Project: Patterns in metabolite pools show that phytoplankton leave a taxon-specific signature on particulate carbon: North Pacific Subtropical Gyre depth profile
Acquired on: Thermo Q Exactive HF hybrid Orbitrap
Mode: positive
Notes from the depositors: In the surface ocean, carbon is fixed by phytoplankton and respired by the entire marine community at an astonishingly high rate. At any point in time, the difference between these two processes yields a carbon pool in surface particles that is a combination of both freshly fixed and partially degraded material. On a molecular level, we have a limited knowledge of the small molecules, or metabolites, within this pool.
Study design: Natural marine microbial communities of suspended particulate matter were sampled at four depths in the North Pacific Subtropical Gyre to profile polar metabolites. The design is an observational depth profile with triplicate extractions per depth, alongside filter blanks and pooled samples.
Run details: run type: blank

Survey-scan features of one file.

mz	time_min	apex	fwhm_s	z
369.243	10.40	5.1e4	3	-
199.988	10.41	5.5e5	3	-
385.238	10.42	1.1e5	5	1
403.248	10.43	3.9e5	5	1
322.243	10.43	1.4e5	3	-
393.264	10.43	1.0e5	3	-
219.175	10.44	2.1e5	4	1
156.991	10.44	1.2e5	4	-
249.185	10.45	3.9e5	3	1
343.227	10.45	3.0e5	3	1
243.288	10.45	2.9e5	25	1
123.545	10.46	7.7e4	274	-
188.564	10.48	6.9e4	3	-
94.546	10.49	6.1e4	12	-
198.011	10.50	7.5e4	171	-
188.564	10.53	7.5e4	13	-
199.988	10.54	5.7e5	1	-
327.078	10.54	2.4e5	3	1
336.275	10.54	6.6e4	7	-
372.136	10.54	5.5e4	3	-
156.991	10.55	1.4e5	12	-
332.264	10.56	5.4e4	4	-
147.031	10.58	7.8e4	420	-
380.337	10.58	5.2e4	3	-
311.283	10.59	7.1e4	3	-
310.276	10.60	7.7e4	3	-
123.046	10.62	1.9e5	267	-
322.243	10.62	5.0e5	4	1
124.544	10.62	2.6e5	433	-
304.232	10.62	1.7e5	3	1
366.140	10.63	8.6e4	7	-
105.034	10.63	6.2e4	9	-
373.238	10.64	1.4e5	7	1
199.988	10.65	5.4e5	7	-
365.136	10.65	3.9e5	7	-
343.154	10.65	2.6e5	8	-
388.212	10.65	2.6e5	7	1
349.162	10.65	2.1e5	7	1
94.546	10.65	6.5e4	10	-
360.181	10.67	1.6e5	7	1
279.159	10.68	5.2e5	5	1
163.075	10.68	4.2e5	8	-
195.123	10.68	2.1e5	5	-
136.062	10.68	2.0e5	3	-
306.248	10.68	1.7e5	7	1
430.889	10.68	1.0e5	3	-
432.886	10.68	8.0e4	3	-
344.158	10.68	5.4e4	8	-
428.892	10.68	5.2e4	3	-
192.062	10.68	5.2e4	229	-
141.047	10.69	1.2e5	2	-
95.050	10.69	1.0e5	29	-
151.035	10.69	9.4e4	203	-
127.039	10.69	8.6e4	2	-
277.180	10.69	7.5e4	3	-
143.034	10.69	5.2e4	5	-
332.264	10.71	1.7e5	3	1
311.283	10.71	1.4e5	5	1
310.276	10.71	1.1e5	6	-
190.050	10.71	1.2e5	7	-
199.988	10.73	5.0e5	3	1
156.991	10.73	1.2e5	11	-
336.311	10.73	9.0e4	3	1
188.564	10.74	9.2e4	15	-
319.285	10.74	6.0e4	3	-
173.030	10.76	1.3e5	505	-
275.258	10.76	5.5e4	3	-
195.123	10.77	1.5e5	9	-
173.079	10.79	6.2e4	119	-
199.988	10.81	4.5e5	3	-
306.248	10.82	1.7e5	3	1
324.258	10.82	7.7e4	4	-
373.290	10.84	1.0e5	3	1
199.988	10.85	4.4e5	2	-
327.278	10.85	9.1e4	3	-
326.271	10.85	8.3e4	3	-
332.264	10.86	3.3e5	8	1
95.050	10.86	7.3e4	9	-
375.253	10.88	4.9e4	4	-
199.988	10.89	4.5e5	11	-
195.123	10.89	1.5e5	2	-
136.062	10.90	1.4e5	3	-
141.047	10.90	7.7e4	2	-
156.991	10.93	1.1e5	7	-
94.546	10.93	6.3e4	24	-
482.406	10.93	8.9e4	4	1
327.278	10.93	6.0e4	4	1
91.055	10.94	4.2e5	2	1
358.202	10.94	3.0e5	3	1
190.050	10.94	2.7e5	2	1
283.263	10.94	2.1e5	3	1
335.126	10.94	2.1e5	3	1
319.152	10.94	1.2e5	3	1
205.086	10.94	9.2e4	2	-
219.175	10.94	7.5e4	4	-
443.335	10.94	5.5e4	4	1
438.380	10.94	2.0e5	4	1
421.353	10.94	5.6e4	3	-
394.353	10.98	3.0e5	4	1
377.327	10.98	9.3e4	4	1
